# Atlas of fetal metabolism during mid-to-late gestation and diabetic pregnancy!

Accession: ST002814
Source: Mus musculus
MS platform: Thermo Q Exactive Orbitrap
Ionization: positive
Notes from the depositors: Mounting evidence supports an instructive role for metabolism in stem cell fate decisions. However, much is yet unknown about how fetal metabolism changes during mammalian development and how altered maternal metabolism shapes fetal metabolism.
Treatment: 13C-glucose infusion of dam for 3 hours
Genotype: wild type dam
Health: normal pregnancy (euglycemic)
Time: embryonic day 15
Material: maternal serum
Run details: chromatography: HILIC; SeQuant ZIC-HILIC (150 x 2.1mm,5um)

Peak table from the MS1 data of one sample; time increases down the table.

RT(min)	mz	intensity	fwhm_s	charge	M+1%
8.54	212.0860	6.5e4	37	-	-
8.54	315.0222	6.2e4	22	-	-
8.54	147.0821	4.2e4	31	-	-
8.54	669.2208	3.8e4	18	-	-
8.54	685.1984	2.9e4	19	-	-
8.59	212.0141	1.2e5	68	-	-
8.59	257.0737	3.5e4	18	-	-
8.59	271.5693	2.5e4	22	-	-
8.65	400.1436	1.9e5	19	-	-
8.65	263.0864	1.8e5	35	-	-
8.65	234.0764	1.7e5	29	-	-
8.65	377.1442	1.6e5	22	-	-
8.65	122.0269	1.5e5	125	-	-
8.65	203.0521	9.0e4	25	-	-
8.65	157.0797	4.2e4	47	-	-
8.65	310.1679	4.0e4	12	-	-
8.65	358.1628	3.6e4	25	-	-
8.65	526.1526	2.9e4	27	-	-
8.65	393.1181	2.8e4	12	-	-
8.65	376.1409	2.8e4	12	-	-
8.65	155.1062	2.0e4	15	-	-
8.69	315.0154	7.1e4	37	-	-
8.69	223.0916	6.9e4	25	-	-
8.75	276.1546	2.7e5	19	-	-
8.75	142.0261	2.2e5	22	-	-
8.86	293.0293	1.6e5	29	-	-
8.86	223.0740	1.5e5	19	-	-
8.86	350.1541	3.8e4	16	-	-
8.91	416.8590	2.3e5	19	-	-
8.91	433.8855	1.9e5	16	-	-
8.91	102.0542	1.4e5	38	-	-
8.91	307.1127	1.1e5	29	-	-
8.91	438.8408	1.1e5	19	-	-
8.91	336.8922	1.0e5	22	-	-
8.91	353.9191	9.7e4	29	-	-
8.91	736.5381	8.2e4	22	-	-
8.91	531.8618	6.8e4	19	-	-
8.91	330.1684	4.4e4	88	-	-
8.97	414.8827	2.0e5	22	-	-
8.97	528.8366	7.7e4	16	-	-
8.97	293.9652	6.5e4	35	-	-
8.97	430.0234	5.8e4	41	-	-
8.97	754.7635	5.4e4	19	-	-
8.97	193.9875	4.0e4	32	-	-
9.02	74.0969	1.4e5	25	-	-
9.02	176.9610	9.6e4	41	-	-
9.02	256.9271	9.0e4	32	-	-
9.02	608.9957	6.0e4	38	-	-
9.02	430.8598	4.2e4	26	-	-
9.02	415.0300	3.1e4	28	-	-
9.02	338.9003	3.1e4	28	-	-
9.02	273.9535	2.7e4	26	-	-
9.07	293.2247	2.6e5	16	-	-
9.07	146.0444	1.5e5	19	-	-
9.07	214.0315	1.5e5	19	-	-
9.07	624.9733	9.6e4	32	-	-
9.07	294.0424	6.0e4	41	-	-
9.13	752.8293	5.4e4	22	-	-
9.13	744.9297	5.1e4	35	-	-
9.13	219.1738	4.6e4	88	-	-
9.13	666.9292	4.3e4	22	-	-
9.13	131.1177	3.9e4	16	-	-
9.13	353.1329	3.2e4	16	-	-
9.18	728.9527	5.2e4	38	-	-
9.18	777.2602	4.7e4	28	-	-
9.18	799.7287	4.2e4	28	-	-
9.18	650.9510	3.4e4	38	-	-
9.18	349.0543	3.3e4	25	-	-
9.23	415.0415	4.8e4	41	-	-
9.23	240.9244	3.9e4	41	-	-
9.23	530.0344	2.9e4	19	-	-
9.23	205.1542	2.9e4	16	-	-
9.28	343.1905	2.5e5	19	-	-
9.28	295.1488	1.5e5	22	1	27
9.28	293.1338	1.2e5	32	-	-
9.28	315.1845	1.1e5	22	-	-
9.28	212.1745	7.2e4	25	-	-
9.28	278.9092	4.8e4	35	-	-
9.33	340.1808	8.0e4	19	-	-
9.33	743.0790	6.3e4	28	-	-
9.33	104.1351	4.8e4	22	-	-
9.33	301.1688	3.9e4	16	-	-
9.33	548.9785	3.1e4	19	-	-
9.39	435.0244	9.1e4	19	-	-
9.39	205.1178	5.7e4	12	-	-
9.39	451.0020	5.1e4	19	-	-
9.39	727.1017	4.6e4	16	-	-
9.39	353.0248	3.6e4	19	-	-
9.39	125.0708	2.9e4	16	-	-
9.44	104.0786	6.6e4	12	-	-
9.44	337.0483	6.1e4	22	-	-
9.44	158.1172	3.2e4	32	-	-
9.49	427.0937	2.3e5	16	-	-
9.49	212.1030	6.4e4	91	-	-
9.54	265.1112	1.7e5	25	-	-
9.54	915.2223	1.3e5	44	-	-
9.54	132.0604	1.2e5	15	-	-
9.54	146.0424	9.2e4	18	-	-
9.59	354.0393	2.5e5	28	-	-
9.59	114.0535	4.6e4	18	-	-
